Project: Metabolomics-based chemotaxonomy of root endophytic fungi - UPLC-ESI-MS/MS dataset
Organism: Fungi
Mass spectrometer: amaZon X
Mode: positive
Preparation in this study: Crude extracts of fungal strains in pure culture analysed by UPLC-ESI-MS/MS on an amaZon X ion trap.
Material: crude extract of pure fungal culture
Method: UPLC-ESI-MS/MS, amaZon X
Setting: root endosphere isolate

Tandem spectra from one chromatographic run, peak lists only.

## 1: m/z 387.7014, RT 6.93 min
162.9984|18 / 227.1014|3 / 228.1759|3 / 229.1269|74 / 230.1270|13 /
231.1156|30 / 242.0172|2 / 245.1068|3 / 246.1422|7 / 247.1335|19 /
300.0231|2 / 341.1194|6 / 343.1275|3 / 351.0788|7 / 354.2372|2 /
368.1283|7 / 369.1635|100 / 369.8742|2 / 370.1638|20 / 371.1515|26 /
384.3830|2

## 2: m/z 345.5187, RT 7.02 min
123.1061|5 / 145.1221|8 / 147.1497|8 / 161.0886|3 / 185.1356|4 /
187.1632|5 / 203.1373|4 / 205.1363|7 / 215.1192|3 / 217.1441|6 /
221.0547|4 / 237.1326|4 / 251.1036|7 / 267.1486|6 / 269.1148|7 /
271.1234|3 / 281.1520|7 / 282.2494|3 / 287.1509|70 / 288.1010|17 /
291.1251|13 / 292.1784|4 / 299.1536|16 / 309.1801|49 / 310.1376|11 /
327.1412|100 / 328.1579|22 / 329.1565|8

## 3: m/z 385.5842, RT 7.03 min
163.0201|36 / 163.9902|2 / 226.1118|2 / 227.1015|100 / 228.0558|18 /
229.1090|20 / 245.1385|5 / 247.1034|6 / 339.0807|8 / 341.0885|2 /
349.1991|4 / 366.1667|4 / 367.1783|61 / 368.1530|11 / 368.3445|3 /
369.1573|7

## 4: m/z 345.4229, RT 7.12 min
123.0728|6 / 145.1073|9 / 147.1178|4 / 175.1765|4 / 183.0898|3 /
185.1773|5 / 187.1741|7 / 203.1710|4 / 205.0823|3 / 221.0941|3 /
253.0795|3 / 263.1730|3 / 267.1370|5 / 269.1240|8 / 271.1656|3 /
281.1754|8 / 287.1382|54 / 288.1652|8 / 291.1727|11 / 299.1880|10 /
300.1893|3 / 309.1499|36 / 310.1543|12 / 317.2003|4 / 325.2157|4 /
326.2939|9 / 327.1697|100 / 328.1722|22

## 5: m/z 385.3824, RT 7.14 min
151.0981|3 / 159.0614|3 / 163.0112|36 / 164.0449|5 / 169.1821|3 /
227.1348|100 / 228.0897|9 / 229.0760|3 / 234.0213|2 / 245.1065|13 /
247.1979|3 / 259.0907|2 / 261.9643|2 / 298.0916|2 / 315.1168|3 /
321.0488|2 / 324.2719|3 / 329.2339|6 / 330.2084|4 / 331.1155|2 /
339.0992|7 / 340.1368|3 / 366.2249|7 / 366.6700|4 / 367.1339|84 /
368.1998|14

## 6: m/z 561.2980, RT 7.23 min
203.0844|9 / 259.0492|5 / 271.0289|7 / 312.9725|6 / 314.0069|3 /
340.9951|32 / 342.0023|6 / 448.0755|4 / 481.0251|5 / 497.0359|31 /
498.0226|15 / 499.0269|11 / 500.0605|7 / 501.0045|25 / 502.0186|5 /
507.0620|4 / 515.0178|70 / 515.9988|20 / 517.0513|11 / 525.0012|71 /
526.0153|27 / 527.0530|9 / 528.9586|4 / 530.9856|4 / 542.0891|4 /
542.9882|100 / 543.9537|23 / 545.0007|16

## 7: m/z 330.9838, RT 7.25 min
119.1067|8 / 145.1350|7 / 147.0976|15 / 187.1216|17 / 189.1603|22 /
201.0811|7 / 203.1378|9 / 207.0728|7 / 215.1892|7 / 221.0908|11 /
227.0923|9 / 235.0812|7 / 247.1086|8 / 249.1413|6 / 251.1065|12 /
255.0931|8 / 257.1274|7 / 269.2258|7 / 271.1207|6 / 273.0751|9 /
275.1335|14 / 287.1849|8 / 293.1159|23 / 295.1736|30 / 311.1313|100 /
312.1198|19 / 313.1621|48 / 314.1622|6

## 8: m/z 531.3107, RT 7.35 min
217.0325|13 / 217.9982|2 / 245.0040|2 / 259.0313|100 / 260.0177|11 /
260.9944|4 / 273.0251|32 / 274.0407|4 / 314.9521|2 / 347.0853|2 /
445.0456|10 / 446.0544|2 / 484.9888|6 / 486.0189|3 / 512.9913|11 /
513.9836|5

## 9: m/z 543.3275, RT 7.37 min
175.0505|19 / 176.0497|3 / 203.0228|22 / 245.0234|97 / 245.9958|18 /
297.0220|29 / 297.9780|9 / 299.0122|100 / 299.9606|10 / 301.0028|4 /
324.9325|5 / 337.0270|2 / 337.9858|4 / 469.0170|6 / 481.0232|2 /
482.9961|3 / 496.9832|7 / 498.0587|3 / 498.9685|2 / 506.9937|6 /
507.9711|2 / 515.0302|42 / 515.9963|12 / 524.9863|37 / 526.0305|7 /
527.0297|3

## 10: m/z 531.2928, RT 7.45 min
175.0725|2 / 212.9875|2 / 217.0289|15 / 218.0082|3 / 245.0537|2 /
259.0385|100 / 260.0398|16 / 272.0006|5 / 272.9812|47 / 273.9933|4 /
284.9734|3 / 314.9252|2 / 443.0650|4 / 445.0334|11 / 446.0652|6 /
463.0040|4 / 467.0369|6 / 468.0255|2 / 469.0649|4 / 484.9962|7 /
487.0443|4 / 495.0446|4 / 502.9775|2 / 511.9659|3 / 513.0441|18 /
513.9813|5 / 515.0194|6

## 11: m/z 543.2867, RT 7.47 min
175.0429|20 / 203.0259|26 / 204.0419|4 / 245.0048|100 / 246.0753|17 /
270.9572|3 / 296.9825|28 / 298.0030|3 / 299.0065|90 / 300.0211|19 /
324.9296|6 / 337.9935|4 / 469.0383|6 / 475.0091|3 / 482.9303|3 /
485.1028|3 / 497.0949|3 / 497.9160|3 / 499.0217|7 / 501.0721|9 /
507.0122|12 / 515.0096|42 / 515.9756|12 / 517.0719|6 / 523.9821|29 /
525.0011|51 / 526.0025|22 / 526.9785|32

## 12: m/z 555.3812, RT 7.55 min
437.0407|8 / 437.9909|7 / 440.9917|5 / 451.0594|14 / 452.0089|5 /
469.0221|18 / 470.0722|5 / 483.0628|14 / 484.0734|5 / 511.0259|16 /
512.0504|7 / 512.9856|5 / 527.0367|100 / 528.0274|38 / 528.9797|8 /
539.9415|4

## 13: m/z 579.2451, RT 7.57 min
191.0451|11 / 219.0409|24 / 259.0040|23 / 315.0085|28 / 325.0178|13 /
341.0388|12 / 354.9988|15 / 391.1764|12 / 453.0681|13 / 471.0943|15 /
481.0775|22 / 497.0118|100 / 498.0354|11 / 498.9554|51 / 500.0936|18 /
515.0167|42 / 516.0313|16 / 516.9982|15 / 524.9839|29 / 525.9550|13 /
532.9695|44 / 534.0287|30 / 542.9799|74 / 544.0197|17 / 544.9768|17 /
560.1445|25 / 560.9993|89 / 562.0632|48

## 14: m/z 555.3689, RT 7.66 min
437.0448|12 / 438.0066|6 / 441.0344|5 / 451.0344|10 / 452.0300|2 /
455.0759|3 / 469.0519|14 / 470.0988|4 / 483.0750|13 / 484.0694|3 /
495.0175|4 / 511.0132|19 / 512.0189|5 / 513.0179|10 / 514.0035|4 /
518.1713|4 / 519.1747|2 / 527.0196|100 / 528.0090|26 / 529.0068|8 /
536.1552|8 / 537.1567|7 / 538.0767|10 / 538.9958|6 / 539.9510|3 /
540.9563|2

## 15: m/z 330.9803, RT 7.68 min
187.1678|5 / 189.1534|8 / 191.1476|9 / 217.1634|2 / 221.1025|4 /
225.1628|2 / 253.1544|2 / 267.1604|3 / 277.1769|5 / 295.1937|36 /
296.2124|7 / 311.1473|4 / 313.1860|100 / 314.2319|18

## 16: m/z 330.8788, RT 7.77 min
119.1037|5 / 145.1252|12 / 147.1613|12 / 165.0946|7 / 187.1637|19 /
189.1721|22 / 191.1876|9 / 201.1629|10 / 203.2296|5 / 221.1159|11 /
237.1118|7 / 247.0911|12 / 249.1211|6 / 251.1503|8 / 253.1452|6 /
255.1175|7 / 269.1535|6 / 273.1190|17 / 275.1794|5 / 283.1991|7 /
287.0746|5 / 293.1716|40 / 294.1668|7 / 295.1938|43 / 311.1718|100 /
312.2008|17 / 313.1730|92 / 314.1706|7

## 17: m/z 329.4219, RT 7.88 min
133.1445|7 / 141.0518|5 / 145.0752|8 / 147.1385|11 / 159.0776|6 /
187.1787|25 / 189.1066|9 / 199.1066|6 / 201.1277|12 / 219.0553|5 /
227.1338|6 / 229.1191|5 / 237.1362|14 / 247.0950|18 / 251.1894|17 /
253.1263|6 / 255.1022|20 / 265.2669|4 / 269.1856|5 / 271.1713|6 /
273.0943|24 / 275.1440|6 / 283.1725|6 / 287.0582|4 / 293.1672|41 /
294.1417|9 / 311.1724|100 / 312.1446|20

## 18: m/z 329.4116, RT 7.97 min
145.1236|14 / 147.1346|18 / 187.1119|37 / 189.1318|18 / 199.0729|5 /
201.1459|6 / 203.0844|5 / 213.1841|10 / 221.0885|8 / 223.0713|5 /
225.1507|4 / 235.0818|5 / 237.1667|8 / 247.0343|6 / 251.1165|10 /
253.1579|4 / 255.1466|8 / 265.2162|7 / 269.1526|7 / 273.0916|23 /
274.1184|5 / 275.1982|5 / 287.1963|7 / 293.1549|35 / 294.1372|7 /
310.2260|21 / 311.1851|100 / 312.1594|24

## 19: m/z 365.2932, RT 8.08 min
137.0650|4 / 155.1071|5 / 179.0732|5 / 187.1376|20 / 189.1126|5 /
195.0312|4 / 197.0695|78 / 215.0406|52 / 221.1186|10 / 223.0484|21 /
229.1823|13 / 235.1297|7 / 241.0598|39 / 251.1219|9 / 253.0882|4 /
273.2034|5 / 275.1218|4 / 293.1878|8 / 301.2524|5 / 310.2167|4 /
311.1270|18 / 319.2844|7 / 328.1918|7 / 329.1872|99 / 345.2171|8 /
346.1205|18 / 347.1868|100 / 348.1591|19

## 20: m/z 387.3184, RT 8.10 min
229.1368|3 / 237.0177|19 / 246.1555|4 / 247.1726|2 / 270.9633|7 /
275.0295|20 / 276.0057|3 / 301.0971|8 / 323.0905|2 / 329.1990|5 /
341.1685|100 / 342.1988|29 / 343.1173|2 / 368.3079|6 / 369.0918|30 /
369.9577|2 / 371.1789|4 / 372.0528|5

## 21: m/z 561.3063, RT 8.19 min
245.0514|7 / 272.9989|11 / 289.0673|4 / 299.1133|3 / 313.0739|5 /
323.0027|4 / 471.0721|10 / 472.1073|3 / 475.1068|6 / 481.0327|33 /
482.0075|9 / 483.0228|4 / 487.0568|5 / 497.0147|50 / 498.0566|19 /
499.0364|54 / 500.0445|18 / 501.0290|4 / 507.0068|6 / 515.0475|24 /
515.9857|7 / 517.0153|5 / 524.9990|31 / 526.0084|10 / 527.0115|4 /
543.0033|100 / 543.9618|28 / 544.9854|9

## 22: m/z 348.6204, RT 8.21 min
123.1571|4 / 141.0702|4 / 145.0719|4 / 147.1385|8 / 149.1364|4 /
169.1066|4 / 171.0669|4 / 177.1409|5 / 187.1762|9 / 189.1678|8 /
195.1465|4 / 203.1482|9 / 211.0822|8 / 221.0846|14 / 223.0899|13 /
235.1780|5 / 237.1088|4 / 251.1267|7 / 271.1354|5 / 293.1801|13 /
295.1887|7 / 301.2301|7 / 311.1575|36 / 312.1814|6 / 313.1643|15 /
329.1376|100 / 330.1880|22 / 331.1851|38

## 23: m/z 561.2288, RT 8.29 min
245.0389|6 / 271.0416|7 / 273.0301|9 / 284.9526|3 / 313.0053|5 /
453.0121|6 / 471.0872|13 / 472.0463|3 / 474.9722|4 / 481.0036|30 /
482.0484|10 / 487.0566|7 / 497.0295|45 / 497.9935|11 / 499.0268|48 /
500.0367|16 / 501.0025|6 / 506.9584|4 / 515.0121|17 / 516.0111|6 /
517.0468|6 / 524.9920|35 / 526.0587|13 / 540.9432|4 / 541.9752|14 /
542.9786|100 / 543.9969|30 / 545.0336|10

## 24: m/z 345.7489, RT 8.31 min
123.0592|6 / 145.0891|18 / 147.1750|17 / 159.1096|9 / 161.0873|6 /
173.1945|6 / 181.1285|6 / 185.0743|10 / 187.1659|14 / 189.1387|7 /
203.0502|12 / 205.0559|7 / 215.1627|6 / 237.2122|7 / 269.2004|10 /
281.1208|6 / 287.1095|36 / 291.0767|20 / 294.1811|7 / 297.1375|6 /
299.1644|16 / 309.1403|34 / 310.1136|11 / 312.1913|8 / 326.1457|9 /
327.1179|100 / 328.1357|20 / 329.1908|28

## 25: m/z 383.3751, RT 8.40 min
177.0767|23 / 229.1261|100 / 230.1232|17 / 231.1455|2 / 284.2326|3 /
365.1589|4

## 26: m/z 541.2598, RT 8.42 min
469.9967|3 / 471.0032|2 / 485.0356|31 / 486.0215|8 / 487.0345|2 /
498.0488|6 / 499.0221|98 / 500.0149|29 / 501.0439|7 / 513.0001|100 /
513.9558|24 / 515.0012|5 / 522.9807|5 / 525.9324|12 / 526.9800|4

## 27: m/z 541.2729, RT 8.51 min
469.9756|2 / 484.9981|27 / 486.0522|4 / 498.0178|8 / 498.9824|100 /
499.9713|31 / 501.0151|8 / 512.9888|85 / 514.0173|28 / 515.0125|7 /
522.9865|4 / 523.9755|2 / 525.9035|10 / 526.9968|4

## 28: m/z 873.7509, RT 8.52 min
520.2416|3 / 558.2859|2 / 629.3188|5 / 633.3139|2 / 701.5005|2 /
742.3804|20 / 743.3876|13 / 760.3990|16 / 761.4389|4 / 811.5293|11 /
812.4934|5 / 827.5268|9 / 828.4026|5 / 828.5759|3 / 835.1639|3 /
845.5069|4 / 846.6119|3 / 855.4861|100 / 856.4685|47

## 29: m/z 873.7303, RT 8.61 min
383.2606|3 / 511.2728|6 / 513.1985|3 / 629.3192|6 / 633.3427|2 /
647.3718|2 / 714.4093|2 / 742.4003|19 / 743.4001|6 / 760.4629|13 /
761.4307|5 / 811.5489|12 / 812.5649|5 / 827.5004|10 / 828.5156|7 /
829.5249|2 / 835.2311|3 / 836.0651|3 / 837.2360|5 / 838.3601|2 /
845.4858|3 / 852.3192|6 / 853.2877|16 / 854.1374|6 / 854.4187|8 /
855.4852|100 / 856.4817|37 / 870.9883|2

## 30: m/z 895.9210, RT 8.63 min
425.2641|9 / 437.1693|29 / 439.3157|9 / 754.4442|25 / 755.4222|16 /
756.3387|8 / 764.3979|12 / 782.4938|16 / 783.3999|9 / 839.5159|11 /
840.6099|10 / 849.5052|35 / 850.4691|30 / 851.3989|11 / 852.5419|11 /
857.2956|9 / 860.1617|10 / 862.0305|11 / 867.5261|100 / 868.4843|89 /
869.5112|31 / 874.2058|8 / 875.2849|36 / 876.1332|22 / 877.4044|39 /
878.1612|13 / 878.5204|22 / 893.4448|11

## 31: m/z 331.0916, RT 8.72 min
109.1249|4 / 121.1601|3 / 161.1196|3 / 163.1718|3 / 175.1322|3 /
185.0928|3 / 187.1951|5 / 189.1789|15 / 191.1780|12 / 199.0937|4 /
203.0978|5 / 211.0935|4 / 221.0835|10 / 223.1617|8 / 235.1129|5 /
239.1348|7 / 243.1312|4 / 249.1566|3 / 253.1478|6 / 257.1360|3 /
267.2075|6 / 275.1207|5 / 277.1764|10 / 295.1826|47 / 296.1786|9 /
311.1214|6 / 313.1886|100 / 314.1555|15

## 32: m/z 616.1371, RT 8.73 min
285.0325|7 / 358.0341|5 / 376.0052|16 / 376.9853|3 / 597.9882|100 /
598.9541|40 / 599.9423|14

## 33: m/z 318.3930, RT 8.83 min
264.3145|4 / 265.3102|6 / 266.2956|2 / 270.3053|5 / 271.1779|2 /
282.2682|59 / 283.2541|13 / 299.1863|2 / 300.2633|100 / 301.2709|17

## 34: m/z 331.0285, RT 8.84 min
185.1093|4 / 187.1656|8 / 188.2351|4 / 189.1785|9 / 191.1086|8 /
201.1881|7 / 203.1293|5 / 215.0926|6 / 221.0550|5 / 235.1290|4 /
237.2457|5 / 247.0875|6 / 250.2279|3 / 251.2901|10 / 255.1445|5 /
265.1052|5 / 269.1808|6 / 273.1234|7 / 275.0824|5 / 277.2447|5 /
283.1639|7 / 287.1677|5 / 293.1974|20 / 294.1274|12 / 295.2094|17 /
311.1595|100 / 312.1335|27 / 313.1805|27

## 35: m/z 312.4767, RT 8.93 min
109.1486|3 / 112.0975|2 / 119.1367|2 / 123.1378|3 / 250.2448|3 /
264.2188|3 / 266.2970|3 / 276.2526|15 / 277.3154|3 / 282.2052|8 /
283.2780|2 / 294.2464|100 / 295.2663|20

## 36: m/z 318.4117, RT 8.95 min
121.1101|4 / 123.1268|3 / 144.0843|3 / 159.0920|2 / 177.1811|3 /
189.0940|3 / 219.0177|7 / 265.1997|6 / 270.1980|2 / 271.2952|7 /
272.8520|3 / 275.1788|2 / 282.2748|66 / 283.2679|17 / 299.1110|12 /
300.2958|100 / 301.2186|39 / 306.9593|4

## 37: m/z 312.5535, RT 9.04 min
119.1434|5 / 121.1276|3 / 145.0773|3 / 147.0973|4 / 161.1147|7 /
185.1205|3 / 187.1332|5 / 189.1647|9 / 191.0698|3 / 225.1034|4 /
229.2079|3 / 235.1435|5 / 239.1427|4 / 250.2167|3 / 253.1119|11 /
255.1614|4 / 257.1999|3 / 264.2379|5 / 265.2867|3 / 267.2084|20 /
270.1541|3 / 271.1309|5 / 276.2696|8 / 277.1790|13 / 282.2396|6 /
294.2806|100 / 295.1924|83 / 296.2296|4

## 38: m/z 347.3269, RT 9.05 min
109.1092|10 / 119.1442|10 / 141.0571|12 / 145.1195|14 / 147.1074|10 /
157.1156|10 / 171.0555|14 / 177.0785|27 / 187.1175|28 / 189.1111|13 /
203.1256|13 / 205.1195|21 / 211.0488|18 / 221.0710|24 / 223.0590|32 /
233.1473|13 / 237.1309|13 / 251.1171|10 / 273.1527|12 / 275.1886|13 /
291.0955|13 / 293.0978|22 / 294.1970|10 / 311.1862|47 / 312.1802|11 /
329.1772|100 / 330.1799|12 / 331.2831|13

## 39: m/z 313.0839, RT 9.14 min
109.1459|5 / 123.1474|4 / 135.0869|5 / 143.0409|4 / 161.1298|9 /
171.0226|4 / 175.1147|6 / 185.1183|5 / 187.1379|6 / 189.1926|13 /
191.1159|7 / 197.1408|4 / 211.1403|5 / 225.1040|7 / 226.0758|4 /
251.1473|4 / 253.1790|8 / 257.1324|5 / 267.1654|22 / 268.0986|5 /
270.2770|5 / 271.1216|10 / 276.2914|10 / 277.2063|17 / 293.1966|30 /
294.2924|96 / 295.1609|100 / 296.2655|23

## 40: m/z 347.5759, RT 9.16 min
145.1408|6 / 159.1050|7 / 171.0817|8 / 175.2030|6 / 177.0913|9 /
187.1410|13 / 189.1611|21 / 201.1839|7 / 203.0904|7 / 221.0904|11 /
223.0733|16 / 231.1143|7 / 253.1065|6 / 255.1687|7 / 273.1687|7 /
283.1828|7 / 287.1104|6 / 291.1111|8 / 293.1677|16 / 295.1627|9 /
301.1768|9 / 311.2166|37 / 312.1733|6 / 313.1909|18 / 328.1732|20 /
329.1545|100 / 330.1599|9 / 331.1477|23

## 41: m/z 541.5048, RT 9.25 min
270.9960|18 / 285.0511|12 / 407.3639|3 / 409.3045|3 / 464.0608|3 /
465.9852|3 / 468.9858|5 / 470.0359|4 / 483.0453|3 / 484.9971|28 /
486.0163|9 / 491.0697|4 / 496.9670|5 / 498.0080|8 / 498.9783|100 /
499.9788|28 / 500.9886|9 / 507.0132|11 / 510.0722|4 / 512.9987|79 /
513.9721|41 / 514.9742|8 / 522.1263|4 / 522.9664|27 / 523.9955|24 /
524.9833|42 / 525.9207|12 / 526.9170|3

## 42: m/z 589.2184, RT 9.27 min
243.0495|2 / 538.9602|2 / 542.9958|3 / 545.1268|2 / 554.0492|2 /
556.9772|12 / 558.0398|5 / 561.0078|4 / 570.2892|2 / 571.0406|100 /
572.0457|35 / 572.9949|5

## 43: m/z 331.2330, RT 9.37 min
147.1340|3 / 149.1534|3 / 159.1631|3 / 161.1317|3 / 177.1951|3 /
185.1361|3 / 187.1376|4 / 189.1707|13 / 191.1597|7 / 199.1561|2 /
201.1281|8 / 203.1715|9 / 207.0729|3 / 221.1228|7 / 223.1048|4 /
235.0914|5 / 239.1062|4 / 253.1639|5 / 267.2376|4 / 275.1540|2 /
277.1955|6 / 285.1864|4 / 295.1985|49 / 296.2213|5 / 311.1357|3 /
312.2302|4 / 313.1641|100 / 314.1638|12

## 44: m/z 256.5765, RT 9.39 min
121.1468|78 / 159.1780|54 / 163.0226|97 / 199.0184|80 / 212.9981|58 /
213.1762|64 / 227.0846|74 / 229.1156|51 / 237.0010|100 / 238.0221|43 /
240.0845|35

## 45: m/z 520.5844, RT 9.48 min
184.0689|100 / 185.0362|7 / 502.2698|71 / 503.3045|20 / 504.3225|3

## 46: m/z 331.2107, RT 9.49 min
121.0863|3 / 145.1429|3 / 147.1748|4 / 149.1670|3 / 159.1432|3 /
161.0748|3 / 187.1947|10 / 189.1432|14 / 191.1550|8 / 201.1687|15 /
203.1739|17 / 213.0802|3 / 221.1081|6 / 223.0348|4 / 225.1635|3 /
235.0468|3 / 239.1536|4 / 253.1330|5 / 257.1236|3 / 267.1481|4 /
277.2172|4 / 285.1964|4 / 295.1726|47 / 296.1580|11 / 311.1473|4 /
312.2132|4 / 313.2061|100 / 314.2009|18

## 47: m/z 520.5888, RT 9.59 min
184.0927|30 / 502.3008|100 / 503.2910|35 / 504.3187|6

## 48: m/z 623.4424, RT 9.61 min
328.1469|8 / 349.0573|20 / 350.9305|8 / 369.1028|11 / 423.1654|17 /
469.1109|11 / 484.0958|11 / 495.0994|20 / 513.0462|100 / 513.9902|29 /
551.0558|14 / 563.1866|11 / 565.0837|8 / 576.0907|12 / 578.0797|25 /
579.0343|22 / 586.0437|17 / 587.2625|16 / 588.1286|8 / 590.9550|10 /
603.8322|14 / 604.2016|42 / 604.4199|21 / 605.1123|58 / 606.1901|39 /
607.1066|40 / 607.2750|8 / 621.2139|11

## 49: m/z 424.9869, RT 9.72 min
169.1195|21 / 171.1476|32 / 173.1404|4 / 209.1507|14 / 211.1821|12 /
225.1154|4 / 227.1327|20 / 228.1449|5 / 229.1605|85 / 230.1717|13 /
244.1206|13 / 245.1436|8 / 267.1589|28 / 283.0643|7 / 285.1588|9 /
305.1586|8 / 307.1837|5 / 319.2213|12 / 323.1524|10 / 337.1776|14 /
338.1141|5 / 349.2050|5 / 389.2531|19 / 390.2635|5 / 405.2510|15 /
406.2907|10 / 407.2472|100 / 408.2339|26

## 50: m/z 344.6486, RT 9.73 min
102.1283|62 / 118.1163|3 / 120.1418|100 / 121.1254|9 / 187.0944|2 /
239.1479|2 / 244.9551|4 / 282.2072|4 / 285.2273|3 / 295.1769|4 /
298.2884|4 / 299.0572|3 / 300.2913|90 / 301.3536|20 / 325.3328|2 /
327.1913|7

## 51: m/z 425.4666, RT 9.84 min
171.1490|4 / 177.1320|4 / 183.1349|4 / 193.0882|4 / 207.0562|4 /
209.1241|4 / 211.0928|18 / 213.0954|4 / 225.1079|9 / 245.1729|6 /
249.1808|5 / 263.1180|4 / 265.1600|4 / 267.1744|17 / 277.1536|6 /
281.1489|5 / 301.2330|7 / 305.1615|7 / 319.1715|25 / 325.1274|4 /
339.1843|4 / 371.2537|5 / 389.2352|100 / 390.2508|30 / 406.2342|7 /
407.2404|28 / 408.2419|11 / 409.2407|6
